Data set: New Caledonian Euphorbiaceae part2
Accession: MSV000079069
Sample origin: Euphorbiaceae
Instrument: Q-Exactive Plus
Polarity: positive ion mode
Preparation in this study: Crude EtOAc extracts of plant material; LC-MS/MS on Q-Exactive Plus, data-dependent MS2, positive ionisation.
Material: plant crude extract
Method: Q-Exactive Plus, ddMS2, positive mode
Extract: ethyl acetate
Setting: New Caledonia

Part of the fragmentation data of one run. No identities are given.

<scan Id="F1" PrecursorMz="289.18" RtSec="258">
<x>55.055 57.034 67.055 119.086 135.081 147.080 159.080 233.154 271.169 289.180</x>
<ab>68 212 80 115 115 72 275 88 150 999</ab>
</scan>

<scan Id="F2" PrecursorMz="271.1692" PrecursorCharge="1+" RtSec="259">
<x>67.055 117.070 119.086 135.081 159.080 160.084 173.096 185.096 215.143 271.169</x>
<ab>68 60 57 61 999 60 103 128 62 667</ab>
</scan>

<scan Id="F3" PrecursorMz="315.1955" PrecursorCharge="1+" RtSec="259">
<x>121.101 123.117 135.080 147.080 163.075 165.127 189.091 213.091 229.122 255.138</x>
<ab>120 135 117 91 802 999 304 195 154 155</ab>
</scan>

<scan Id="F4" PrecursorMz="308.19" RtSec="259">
<x>69.070 181.049 205.049 207.065 223.060 225.039 235.060 255.101 273.111 291.122</x>
<ab>192 105 51 68 999 113 262 46 70 59</ab>
</scan>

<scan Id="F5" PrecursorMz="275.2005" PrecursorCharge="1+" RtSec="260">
<x>81.070 91.055 93.070 105.070 107.086 119.086 133.101 145.101 147.117 275.200</x>
<ab>382 448 311 742 306 741 999 293 694 814</ab>
</scan>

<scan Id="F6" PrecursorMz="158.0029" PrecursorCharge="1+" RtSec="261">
<x>55.935 74.938 78.998 97.008 106.992 115.964 117.960 125.003 128.951 135.945</x>
<ab>151 70 178 312 977 172 89 999 177 93</ab>
</scan>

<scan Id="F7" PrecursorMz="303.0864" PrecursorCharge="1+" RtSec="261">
<x>159.044 215.070 241.235 243.065 257.079 271.060 272.063 288.062 289.067 303.086</x>
<ab>34 36 38 281 26 468 39 385 39 999</ab>
</scan>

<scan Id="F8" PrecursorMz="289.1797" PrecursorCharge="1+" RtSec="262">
<x>137.060 163.075 177.091 185.096 189.091 191.106 201.091 203.107 215.106 271.169</x>
<ab>210 365 333 133 158 168 263 999 126 168</ab>
</scan>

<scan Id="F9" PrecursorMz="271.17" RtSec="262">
<x>95.086 109.101 163.075 177.091 189.091 201.091 215.106 229.122 242.130 271.169</x>
<ab>293 204 574 497 217 762 475 283 220 999</ab>
</scan>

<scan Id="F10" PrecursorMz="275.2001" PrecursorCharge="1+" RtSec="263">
<x>81.070 91.054 93.070 95.086 105.070 119.085 133.101 145.101 147.117 275.200</x>
<ab>466 584 375 380 913 861 981 360 792 999</ab>
</scan>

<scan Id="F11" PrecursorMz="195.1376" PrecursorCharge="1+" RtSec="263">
<x>67.055 79.055 81.034 81.070 93.070 95.086 107.086 133.101 135.117 159.117</x>
<ab>592 326 486 999 721 485 347 379 555 284</ab>
</scan>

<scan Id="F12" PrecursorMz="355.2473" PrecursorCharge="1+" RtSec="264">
<x>67.055 69.070 79.055 81.070 93.070 95.086 107.086 109.101 135.117 177.127</x>
<ab>340 199 172 473 380 243 217 188 164 999</ab>
</scan>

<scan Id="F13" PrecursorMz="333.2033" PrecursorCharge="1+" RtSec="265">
<x>81.070 93.070 95.086 107.085 119.086 149.097 203.106 273.125 315.193 333.204</x>
<ab>37 54 41 42 37 36 49 36 45 999</ab>
</scan>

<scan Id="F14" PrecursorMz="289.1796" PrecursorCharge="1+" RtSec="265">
<x>137.059 163.075 177.091 189.091 191.107 201.091 203.106 257.153 271.169 289.180</x>
<ab>185 403 352 152 153 264 999 128 188 147</ab>
</scan>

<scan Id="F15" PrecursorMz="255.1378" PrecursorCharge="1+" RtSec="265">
<x>81.070 177.127 185.096 186.099 195.117 211.112 213.091 222.104 237.127 255.138</x>
<ab>97 129 999 81 99 121 137 212 233 373</ab>
</scan>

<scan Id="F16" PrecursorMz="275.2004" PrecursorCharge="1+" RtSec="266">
<x>81.070 91.055 93.070 95.086 105.070 119.086 131.085 133.101 147.117 275.200</x>
<ab>387 494 320 329 776 721 311 801 759 999</ab>
</scan>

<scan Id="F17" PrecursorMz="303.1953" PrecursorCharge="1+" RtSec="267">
<x>121.101 149.060 175.076 183.080 187.112 199.111 201.091 225.128 267.174 303.195</x>
<ab>25 179 22 16 12 130 23 18 21 999</ab>
</scan>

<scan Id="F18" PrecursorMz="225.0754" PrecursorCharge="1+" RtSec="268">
<x>137.059 151.075 179.070 180.073 197.080 207.065</x>
<ab>109 208 999 71 485 59</ab>
</scan>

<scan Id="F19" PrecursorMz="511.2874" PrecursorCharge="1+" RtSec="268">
<x>63.905 63.909 117.055 335.218 358.099 395.238 433.249 451.265 452.266 511.286</x>
<ab>257 442 58 157 60 160 70 999 80 524</ab>
</scan>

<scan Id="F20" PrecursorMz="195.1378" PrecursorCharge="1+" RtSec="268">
<x>67.055 79.055 81.034 81.070 91.055 93.070 95.086 107.086 133.101 135.117</x>
<ab>522 353 553 999 346 683 510 325 377 569</ab>
</scan>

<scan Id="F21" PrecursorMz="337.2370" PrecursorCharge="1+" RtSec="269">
<x>67.055 81.070 83.086 93.070 95.086 111.081 133.101 147.117 165.127 277.216</x>
<ab>367 441 340 325 429 999 370 364 519 621</ab>
</scan>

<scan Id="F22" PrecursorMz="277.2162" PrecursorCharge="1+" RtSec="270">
<x>55.019 67.055 81.070 83.086 93.070 95.086 107.086 111.081 121.101 133.101</x>
<ab>490 495 680 387 825 565 528 999 419 441</ab>
</scan>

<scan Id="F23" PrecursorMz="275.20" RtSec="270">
<x>81.070 91.055 95.086 105.070 119.086 133.101 145.101 147.117 159.117 275.200</x>
<ab>401 441 365 752 699 839 322 661 427 999</ab>
</scan>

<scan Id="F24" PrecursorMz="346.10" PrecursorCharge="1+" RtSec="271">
<x>281.044 284.067 287.054 312.062 313.066 315.049 329.065 330.072 331.076 346.100</x>
<ab>451 139 408 999 336 376 847 970 245 406</ab>
</scan>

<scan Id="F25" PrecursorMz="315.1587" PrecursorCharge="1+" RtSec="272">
<x>95.086 175.075 199.075 213.091 227.142 229.122 241.122 269.153 297.184 315.158</x>
<ab>151 182 255 201 143 999 212 815 162 466</ab>
</scan>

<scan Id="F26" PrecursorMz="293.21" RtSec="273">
<x>71.086 81.034 81.070 93.070 95.049 95.086 99.081 151.111 163.111 177.127</x>
<ab>128 66 80 66 279 89 72 999 91 100</ab>
</scan>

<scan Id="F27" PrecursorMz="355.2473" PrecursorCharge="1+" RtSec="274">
<x>67.055 69.070 81.070 93.070 95.086 107.085 109.101 121.101 137.096 177.127</x>
<ab>527 439 707 712 765 344 445 463 508 999</ab>
</scan>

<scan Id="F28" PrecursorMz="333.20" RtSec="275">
<x>69.070 79.055 95.087 119.086 147.081 161.096 162.100 321.090 322.391 328.133</x>
<ab>784 644 863 879 656 692 999 628 669 687</ab>
</scan>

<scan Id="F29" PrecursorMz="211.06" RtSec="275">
<x>79.055 107.049 124.052 137.060 150.031 165.055 168.041 193.049 196.037 211.060</x>
<ab>263 723 99 99 79 369 104 537 103 999</ab>
</scan>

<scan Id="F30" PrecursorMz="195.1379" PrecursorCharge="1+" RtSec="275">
<x>67.055 69.070 79.055 81.034 81.070 93.070 95.086 107.086 135.117 149.132</x>
<ab>432 180 266 206 999 570 371 286 358 175</ab>
</scan>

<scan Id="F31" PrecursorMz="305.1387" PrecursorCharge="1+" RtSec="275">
<x>173.096 189.090 201.091 217.086 233.081 245.080 246.084 259.132 287.128 305.137</x>
<ab>188 82 147 106 780 893 71 106 225 999</ab>
</scan>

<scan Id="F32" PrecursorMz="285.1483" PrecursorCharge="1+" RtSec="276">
<x>69.070 183.080 197.059 201.054 203.070 211.075 215.070 225.127 229.086 253.122</x>
<ab>177 369 171 442 172 999 176 809 191 216</ab>
</scan>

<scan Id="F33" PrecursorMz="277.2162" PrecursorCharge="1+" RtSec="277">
<x>67.055 79.055 81.070 93.070 95.086 107.086 121.101 133.101 135.117 277.216</x>
<ab>567 520 642 999 534 623 471 331 455 490</ab>
</scan>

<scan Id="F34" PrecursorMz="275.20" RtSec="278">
<x>81.070 91.055 93.070 95.086 105.070 119.086 133.101 147.117 159.117 275.200</x>
<ab>402 533 331 344 859 881 999 861 306 970</ab>
</scan>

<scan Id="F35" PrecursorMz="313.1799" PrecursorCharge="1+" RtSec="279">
<x>95.086 109.102 121.065 145.101 155.085 159.117 169.101 189.091 267.174 313.180</x>
<ab>126 108 624 136 160 102 133 319 218 999</ab>
</scan>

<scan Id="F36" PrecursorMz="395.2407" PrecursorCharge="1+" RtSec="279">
<x>98.097 182.154 195.099 213.097 311.117 312.118 335.217 395.238</x>
<ab>999 175 216 48 528 49 90 307</ab>
</scan>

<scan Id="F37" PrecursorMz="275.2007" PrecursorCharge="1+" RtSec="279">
<x>81.070 91.055 93.070 95.086 105.070 107.086 119.086 133.101 147.117 275.200</x>
<ab>710 631 665 577 905 519 971 999 878 754</ab>
</scan>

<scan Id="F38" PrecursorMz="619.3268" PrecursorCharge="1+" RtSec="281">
<x>137.060 163.075 173.096 177.091 185.096 199.075 227.106 241.122 301.143 302.146</x>
<ab>128 97 86 139 194 99 145 521 999 97</ab>
</scan>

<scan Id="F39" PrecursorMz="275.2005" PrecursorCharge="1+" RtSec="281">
<x>81.070 91.055 93.070 95.086 105.070 119.086 133.101 145.101 147.117 275.200</x>
<ab>391 499 311 332 818 730 999 330 715 866</ab>
</scan>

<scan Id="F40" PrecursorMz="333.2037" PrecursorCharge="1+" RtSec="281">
<x>81.070 99.045 105.070 107.086 111.042 119.086 131.086 233.006 236.159 333.205</x>
<ab>100 57 92 88 82 87 73 59 63 999</ab>
</scan>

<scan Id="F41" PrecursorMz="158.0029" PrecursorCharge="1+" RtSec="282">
<x>55.935 74.938 78.998 97.008 106.992 115.964 117.960 125.003 128.951 135.945</x>
<ab>115 91 177 321 924 244 119 999 143 74</ab>
</scan>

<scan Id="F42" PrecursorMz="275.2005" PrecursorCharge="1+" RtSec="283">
<x>81.070 91.055 93.070 95.086 105.070 107.086 119.086 133.101 147.117 275.200</x>
<ab>640 529 630 500 838 525 776 999 689 549</ab>
</scan>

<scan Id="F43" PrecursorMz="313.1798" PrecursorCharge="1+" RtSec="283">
<x>95.086 109.101 121.065 155.085 169.101 189.091 225.127 253.122 267.174 313.179</x>
<ab>271 235 324 343 367 999 234 308 573 904</ab>
</scan>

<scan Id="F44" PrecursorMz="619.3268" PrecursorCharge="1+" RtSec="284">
<x>137.060 163.076 177.091 185.096 199.074 199.112 227.107 227.143 241.122 301.143</x>
<ab>126 107 172 209 105 88 188 92 562 999</ab>
</scan>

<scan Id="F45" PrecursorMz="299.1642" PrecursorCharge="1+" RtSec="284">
<x>131.085 175.075 197.096 213.091 221.132 235.148 239.106 263.143 281.154 299.165</x>
<ab>171 284 217 203 260 607 213 278 999 513</ab>
</scan>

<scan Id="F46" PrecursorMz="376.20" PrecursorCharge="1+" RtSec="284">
<x>57.071 155.016 211.079 212.082 319.136 320.139 343.173 358.196 359.199 376.202</x>
<ab>261 98 360 90 180 82 175 999 574 681</ab>
</scan>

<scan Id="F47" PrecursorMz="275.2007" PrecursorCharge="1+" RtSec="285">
<x>81.070 91.055 93.070 95.086 105.070 107.086 119.086 133.101 147.117 275.200</x>
<ab>411 497 355 306 820 296 767 999 633 805</ab>
</scan>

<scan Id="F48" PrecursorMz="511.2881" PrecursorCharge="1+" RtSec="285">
<x>311.147 335.220 337.163 351.177 391.245 395.241 451.267 452.273 453.236 511.285</x>
<ab>251 151 129 238 396 96 999 144 108 230</ab>
</scan>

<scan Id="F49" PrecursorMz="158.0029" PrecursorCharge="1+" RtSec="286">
<x>55.935 74.938 78.998 97.008 106.992 115.964 117.960 125.003 128.951 135.945</x>
<ab>110 97 200 318 959 235 129 999 133 68</ab>
</scan>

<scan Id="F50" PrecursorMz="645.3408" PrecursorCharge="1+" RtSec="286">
<x>255.136 323.163 327.156 328.160 341.172 342.176</x>
<ab>41 45 482 156 999 344</ab>
</scan>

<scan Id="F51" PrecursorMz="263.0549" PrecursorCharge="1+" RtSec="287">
<x>174.031 189.091 190.026 192.042 220.037 230.021 233.008 248.031 249.035 263.055</x>
<ab>147 42 53 61 125 158 139 999 75 736</ab>
</scan>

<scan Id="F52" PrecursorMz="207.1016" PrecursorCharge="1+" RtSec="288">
<x>115.964 133.101 161.096 162.099 179.107 184.969 189.091 190.094 207.101</x>
<ab>170 48 625 42 81 58 999 74 297</ab>
</scan>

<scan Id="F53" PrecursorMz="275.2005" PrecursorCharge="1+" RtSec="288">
<x>81.070 91.055 93.070 95.086 105.070 119.086 133.101 145.101 147.117 275.200</x>
<ab>450 503 297 323 839 829 999 332 647 896</ab>
</scan>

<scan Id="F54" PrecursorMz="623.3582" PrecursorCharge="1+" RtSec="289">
<x>63.904 159.080 173.096 177.090 185.096 189.090 199.111 201.090 227.106 227.143</x>
<ab>309 160 192 258 999 161 193 253 474 219</ab>
</scan>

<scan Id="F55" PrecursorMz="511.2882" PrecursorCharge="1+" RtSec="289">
<x>311.146 325.160 335.219 337.161 391.244 395.240 433.255 451.266 452.268 511.287</x>
<ab>526 91 166 159 192 156 109 999 145 557</ab>
</scan>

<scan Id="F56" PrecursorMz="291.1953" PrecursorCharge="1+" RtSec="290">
<x>57.071 67.055 81.070 85.065 93.070 95.050 109.101 137.096 145.101 207.138</x>
<ab>999 226 168 881 137 212 267 265 139 191</ab>
</scan>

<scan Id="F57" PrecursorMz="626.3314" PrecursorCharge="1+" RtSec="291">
<x>64.046 64.050 290.185 349.220 384.168 478.281 493.243 598.336 599.339 626.331</x>
<ab>19 11 9 9 10 15 12 170 28 999</ab>
</scan>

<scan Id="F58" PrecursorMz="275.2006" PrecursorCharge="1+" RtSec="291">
<x>81.070 91.055 93.070 95.086 105.070 119.086 133.101 145.101 147.117 275.200</x>
<ab>345 491 312 303 853 832 999 297 657 808</ab>
</scan>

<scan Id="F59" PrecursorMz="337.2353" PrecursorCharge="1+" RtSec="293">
<x>67.055 69.070 81.070 83.086 93.070 95.086 107.086 109.101 147.117 337.235</x>
<ab>251 313 574 266 298 336 259 247 347 999</ab>
</scan>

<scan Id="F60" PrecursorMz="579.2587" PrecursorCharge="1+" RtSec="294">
<x>133.065 161.059 162.067 191.070 193.086 197.081 315.086 329.102 330.108 344.125</x>
<ab>381 448 359 999 598 749 389 539 664 681</ab>
</scan>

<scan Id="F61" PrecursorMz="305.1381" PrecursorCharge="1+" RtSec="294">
<x>121.102 145.101 173.096 233.081 234.084 245.050 245.081 287.128 305.139</x>
<ab>42 47 67 999 71 79 198 345 193</ab>
</scan>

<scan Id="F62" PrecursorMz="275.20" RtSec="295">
<x>81.070 91.055 93.070 95.086 105.070 119.086 133.101 145.101 147.117 275.200</x>
<ab>416 578 319 401 806 788 999 311 686 987</ab>
</scan>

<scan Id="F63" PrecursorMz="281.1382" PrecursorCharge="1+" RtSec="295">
<x>71.050 169.086 195.065 196.068 221.117 239.128 263.127</x>
<ab>105 57 999 53 394 320 40</ab>
</scan>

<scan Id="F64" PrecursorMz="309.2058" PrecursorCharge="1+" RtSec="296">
<x>71.086 81.070 93.070 95.086 99.081 107.086 123.080 151.112 179.106 193.122</x>
<ab>999 392 379 339 922 330 303 381 382 380</ab>
</scan>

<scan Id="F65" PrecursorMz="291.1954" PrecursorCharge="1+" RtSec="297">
<x>71.086 95.050 95.086 99.081 107.049 151.112 175.112 193.122 245.190 291.195</x>
<ab>999 211 236 824 211 265 190 344 188 253</ab>
</scan>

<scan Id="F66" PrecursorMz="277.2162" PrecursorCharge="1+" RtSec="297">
<x>67.055 79.055 81.070 93.070 95.086 107.086 111.081 121.101 135.117 277.217</x>
<ab>432 485 599 999 575 615 459 575 449 391</ab>
</scan>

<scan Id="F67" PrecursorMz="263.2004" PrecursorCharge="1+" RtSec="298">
<x>67.055 69.070 79.055 81.070 93.070 95.086 107.086 121.101 133.101 135.117</x>
<ab>244 197 535 371 999 340 694 693 199 493</ab>
</scan>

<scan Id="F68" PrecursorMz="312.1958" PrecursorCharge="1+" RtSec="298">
<x>214.087 215.130 228.102 243.125 284.200 285.204 294.185 312.195</x>
<ab>31 31 46 70 640 58 58 999</ab>
</scan>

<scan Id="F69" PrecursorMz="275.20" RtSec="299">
<x>81.070 91.055 93.070 95.086 105.070 119.086 133.101 145.101 147.117 275.200</x>
<ab>411 523 309 335 872 877 999 320 754 817</ab>
</scan>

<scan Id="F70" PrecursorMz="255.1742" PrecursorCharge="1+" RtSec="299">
<x>95.086 147.080 161.096 171.080 173.096 185.096 199.112 213.127 226.135 255.174</x>
<ab>300 433 390 304 213 999 702 410 189 733</ab>
</scan>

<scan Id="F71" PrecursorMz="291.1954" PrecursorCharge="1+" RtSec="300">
<x>67.055 79.055 81.070 95.086 107.086 119.086 135.080 145.101 147.080 149.096</x>
<ab>604 663 789 512 602 999 659 618 903 479</ab>
</scan>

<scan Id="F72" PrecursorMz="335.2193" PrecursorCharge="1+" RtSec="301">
<x>52.087 64.563 64.567 67.334 82.204 95.086 132.359 235.128 335.219</x>
<ab>45 124 243 45 40 49 46 48 999</ab>
</scan>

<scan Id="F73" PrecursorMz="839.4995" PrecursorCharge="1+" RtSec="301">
<x>518.295 573.335 601.332 627.382 632.373 645.394 712.437 811.505 812.508 839.499</x>
<ab>454 117 130 70 205 122 111 218 78 999</ab>
</scan>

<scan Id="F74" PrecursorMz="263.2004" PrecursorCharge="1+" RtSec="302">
<x>67.055 79.055 81.070 93.070 95.086 107.086 119.086 121.101 133.101 135.117</x>
<ab>282 511 374 999 333 643 213 656 217 607</ab>
</scan>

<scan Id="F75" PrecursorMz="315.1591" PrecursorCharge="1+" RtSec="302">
<x>185.096 187.075 199.075 213.091 214.094 255.138 256.141 283.133</x>
<ab>66 51 123 999 80 522 50 83</ab>
</scan>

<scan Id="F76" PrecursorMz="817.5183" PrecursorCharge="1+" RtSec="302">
<x>100.112 128.107 256.165 308.197 336.191 407.265</x>
<ab>999 44 122 112 66 110</ab>
</scan>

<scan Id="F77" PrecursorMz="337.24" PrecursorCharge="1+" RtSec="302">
<x>67.055 81.070 93.070 95.086 107.086 111.080 133.101 147.117 165.127 277.216</x>
<ab>727 999 729 916 658 727 581 635 594 706</ab>
</scan>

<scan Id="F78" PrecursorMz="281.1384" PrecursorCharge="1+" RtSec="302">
<x>71.050 169.086 195.065 196.069 221.117 239.128</x>
<ab>101 59 999 48 186 169</ab>
</scan>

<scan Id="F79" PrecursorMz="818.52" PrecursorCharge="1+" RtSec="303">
<x>100.112 101.116 128.107 256.165 308.197 336.191 407.265</x>
<ab>999 87 45 116 113 60 92</ab>
</scan>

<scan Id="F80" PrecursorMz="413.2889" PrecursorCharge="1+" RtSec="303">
<x>67.055 79.055 81.070 93.070 95.086 107.086 109.101 121.101 135.117 413.288</x>
<ab>803 339 999 711 779 516 370 491 329 439</ab>
</scan>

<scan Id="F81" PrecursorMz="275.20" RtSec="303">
<x>81.070 91.055 93.070 95.086 105.070 119.086 131.086 133.101 147.117 275.201</x>
<ab>390 569 291 320 825 768 284 999 684 859</ab>
</scan>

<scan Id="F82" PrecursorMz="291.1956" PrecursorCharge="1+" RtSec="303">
<x>79.055 81.070 93.070 107.049 107.086 119.086 135.080 147.080 231.138 291.195</x>
<ab>268 427 235 242 234 411 250 256 290 999</ab>
</scan>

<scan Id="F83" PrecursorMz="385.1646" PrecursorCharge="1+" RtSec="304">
<x>75.045 297.076 311.091 311.127 312.099 313.106 315.122 329.102 344.125 353.138</x>
<ab>999 210 154 858 806 543 345 254 190 277</ab>
</scan>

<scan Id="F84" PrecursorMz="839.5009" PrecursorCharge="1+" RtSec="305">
<x>479.718 518.297 573.334 601.326 632.371 645.391 712.428 811.510 812.507 839.499</x>
<ab>33 509 66 125 203 58 49 256 66 999</ab>
</scan>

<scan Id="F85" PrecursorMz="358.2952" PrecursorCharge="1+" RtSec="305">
<x>60.045 67.055 69.071 74.061 81.070 83.086 95.086 102.055 262.253 280.263</x>
<ab>999 118 103 106 146 89 172 261 121 106</ab>
</scan>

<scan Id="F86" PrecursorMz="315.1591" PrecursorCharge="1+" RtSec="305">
<x>185.096 187.075 199.075 213.091 214.094 255.138 256.141 283.133</x>
<ab>69 50 137 999 83 522 53 85</ab>
</scan>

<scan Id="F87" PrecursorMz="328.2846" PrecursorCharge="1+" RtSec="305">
<x>56.050 60.045 74.061 227.070 269.117</x>
<ab>41 120 999 279 68</ab>
</scan>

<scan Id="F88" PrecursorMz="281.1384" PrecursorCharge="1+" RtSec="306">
<x>71.050 169.086 195.065 196.068 221.117 239.127</x>
<ab>100 55 999 61 188 146</ab>
</scan>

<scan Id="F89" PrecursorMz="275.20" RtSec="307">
<x>81.070 91.055 93.070 95.086 105.070 107.086 119.086 133.101 147.117 275.201</x>
<ab>463 380 356 368 800 343 674 876 722 999</ab>
</scan>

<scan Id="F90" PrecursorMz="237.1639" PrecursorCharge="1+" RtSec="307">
<x>57.071 95.086 155.085 181.101 182.105 195.117 196.120 208.125 209.132 237.164</x>
<ab>115 94 105 944 95 999 111 77 96 375</ab>
</scan>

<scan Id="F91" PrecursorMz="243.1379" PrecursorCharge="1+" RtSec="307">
<x>62.061 173.060 174.067 183.080 186.067 187.075 200.083 201.091 202.094 243.138</x>
<ab>165 129 81 123 58 183 242 999 101 249</ab>
</scan>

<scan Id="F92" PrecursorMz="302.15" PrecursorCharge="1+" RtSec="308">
<x>255.101 256.105 270.125 271.097 271.128 286.120 287.123</x>
<ab>193 63 999 93 382 482 185</ab>
</scan>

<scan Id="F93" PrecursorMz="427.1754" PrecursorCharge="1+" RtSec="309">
<x>177.091 205.086 309.112 363.159 364.162 365.175 373.143 381.169 391.154 409.164</x>
<ab>261 206 245 999 154 380 173 346 661 548</ab>
</scan>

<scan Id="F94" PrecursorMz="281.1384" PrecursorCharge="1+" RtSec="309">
<x>71.050 169.086 195.065 196.069 221.117 239.128</x>
<ab>84 51 999 53 171 140</ab>
</scan>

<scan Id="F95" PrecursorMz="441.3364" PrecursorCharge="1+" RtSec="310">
<x>69.070 81.070 95.086 109.101 121.101 123.117 135.117 137.132 199.148 215.143</x>
<ab>141 649 957 403 147 450 143 999 115 157</ab>
</scan>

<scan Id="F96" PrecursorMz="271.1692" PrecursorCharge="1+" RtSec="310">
<x>95.086 131.086 147.080 155.085 157.101 159.117 169.101 171.117 225.164 226.167</x>
<ab>135 247 64 240 66 70 92 422 999 89</ab>
</scan>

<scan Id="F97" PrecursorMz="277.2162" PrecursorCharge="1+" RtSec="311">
<x>67.055 79.055 81.070 93.070 95.086 107.086 121.101 135.117 149.133 277.216</x>
<ab>428 578 634 999 483 694 599 655 369 355</ab>
</scan>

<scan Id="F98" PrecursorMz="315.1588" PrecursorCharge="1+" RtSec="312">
<x>185.096 187.075 199.075 213.091 214.094 231.101 255.138 256.141 283.133</x>
<ab>69 44 120 999 83 181 551 55 69</ab>
</scan>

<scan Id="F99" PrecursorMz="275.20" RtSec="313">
<x>81.070 91.055 93.070 95.086 105.070 119.086 133.101 145.101 147.117 275.200</x>
<ab>446 451 365 452 798 786 953 349 649 999</ab>
</scan>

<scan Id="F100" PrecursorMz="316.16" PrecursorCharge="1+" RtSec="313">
<x>199.075 213.091 214.094 231.101 232.105 255.138 256.141 257.117 269.153 297.148</x>
<ab>65 483 136 999 281 540 201 150 66 99</ab>
</scan>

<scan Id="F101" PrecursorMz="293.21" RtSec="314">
<x>55.019 55.055 81.070 93.070 95.049 95.086 125.096 151.112 163.112 293.210</x>
<ab>523 518 636 472 999 526 520 868 422 759</ab>
</scan>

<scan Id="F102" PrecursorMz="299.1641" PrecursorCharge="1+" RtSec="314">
<x>95.086 157.101 171.117 185.096 225.164 239.107 253.159 255.174 256.178 299.164</x>
<ab>37 29 26 55 28 22 28 245 26 999</ab>
</scan>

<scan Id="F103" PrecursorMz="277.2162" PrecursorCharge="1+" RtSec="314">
<x>67.055 79.055 81.070 93.070 95.086 107.086 121.101 135.117 149.133 277.216</x>
<ab>349 468 530 999 384 692 660 734 343 306</ab>
</scan>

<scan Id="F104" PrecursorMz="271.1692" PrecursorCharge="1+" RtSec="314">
<x>95.086 109.102 131.086 155.086 157.101 169.101 171.117 225.164 226.167 271.169</x>
<ab>169 98 242 284 79 103 441 999 86 97</ab>
</scan>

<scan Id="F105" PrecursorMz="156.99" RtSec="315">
<x>74.938 78.998 92.948 97.008 106.992 115.964 125.003 133.975</x>
<ab>325 90 104 160 473 999 505 175</ab>
</scan>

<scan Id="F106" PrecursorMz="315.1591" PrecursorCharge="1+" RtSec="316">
<x>185.096 187.075 199.075 213.091 214.095 231.101 255.138 256.141 283.132</x>
<ab>71 43 104 999 74 262 559 53 63</ab>
</scan>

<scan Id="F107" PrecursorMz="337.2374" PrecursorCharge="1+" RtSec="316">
<x>67.055 69.071 81.070 93.070 95.086 109.102 121.101 139.112 193.122 277.216</x>
<ab>646 487 999 511 570 372 438 635 476 821</ab>
</scan>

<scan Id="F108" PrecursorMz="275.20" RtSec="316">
<x>81.070 91.055 95.086 105.070 119.086 133.101 145.101 147.117 159.117 275.201</x>
<ab>447 540 418 841 945 999 348 870 320 934</ab>
</scan>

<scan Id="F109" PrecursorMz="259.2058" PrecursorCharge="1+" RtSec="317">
<x>105.070 119.086 131.086 133.101 145.101 147.117 159.117 173.132 185.132 259.206</x>
<ab>500 392 440 595 489 441 999 576 402 522</ab>
</scan>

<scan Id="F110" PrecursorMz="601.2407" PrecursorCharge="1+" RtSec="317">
<x>216.076 337.068 338.076 351.083 352.091 353.099 366.108 504.139 519.162 545.178</x>
<ab>999 118 297 312 187 230 155 205 215 269</ab>
</scan>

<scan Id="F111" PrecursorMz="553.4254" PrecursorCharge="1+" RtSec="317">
<x>67.055 81.070 95.086 107.086 109.102 119.086 145.101 157.101 159.117 171.117</x>
<ab>656 985 999 588 608 566 703 563 641 590</ab>
</scan>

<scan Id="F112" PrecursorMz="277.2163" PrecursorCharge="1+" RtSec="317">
<x>67.055 69.070 79.055 81.070 93.070 95.086 107.086 121.101 135.117 149.132</x>
<ab>245 182 578 328 999 267 632 653 605 280</ab>
</scan>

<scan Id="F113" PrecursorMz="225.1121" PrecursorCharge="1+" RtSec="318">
<x>71.086 85.029 99.081 123.081 127.039 139.039 141.091 165.055 207.102 225.111</x>
<ab>635 278 516 163 351 999 180 341 326 129</ab>
</scan>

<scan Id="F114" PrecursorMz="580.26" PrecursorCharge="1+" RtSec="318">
<x>75.045 167.070 177.091 191.070 192.076 207.102 312.099 313.105 330.109 344.124</x>
<ab>901 549 816 999 388 639 514 490 377 393</ab>
</scan>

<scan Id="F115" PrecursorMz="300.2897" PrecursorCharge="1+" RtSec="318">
<x>57.071 58.066 71.086 85.102 104.071 300.290</x>
<ab>154 361 117 67 625 999</ab>
</scan>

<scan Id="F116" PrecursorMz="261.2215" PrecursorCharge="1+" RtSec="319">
<x>67.055 79.055 81.070 93.070 95.086 107.086 121.101 135.117 243.211 261.221</x>
<ab>412 551 567 999 527 787 678 507 324 415</ab>
</scan>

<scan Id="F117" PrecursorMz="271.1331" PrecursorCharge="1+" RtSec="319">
<x>225.091 240.115 241.118 256.109 271.133</x>
<ab>45 999 107 332 224</ab>
</scan>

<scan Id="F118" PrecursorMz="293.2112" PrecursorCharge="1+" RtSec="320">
<x>67.055 71.086 81.070 93.070 95.050 95.086 107.086 151.112 177.127 293.211</x>
<ab>161 157 236 136 223 197 132 858 119 999</ab>
</scan>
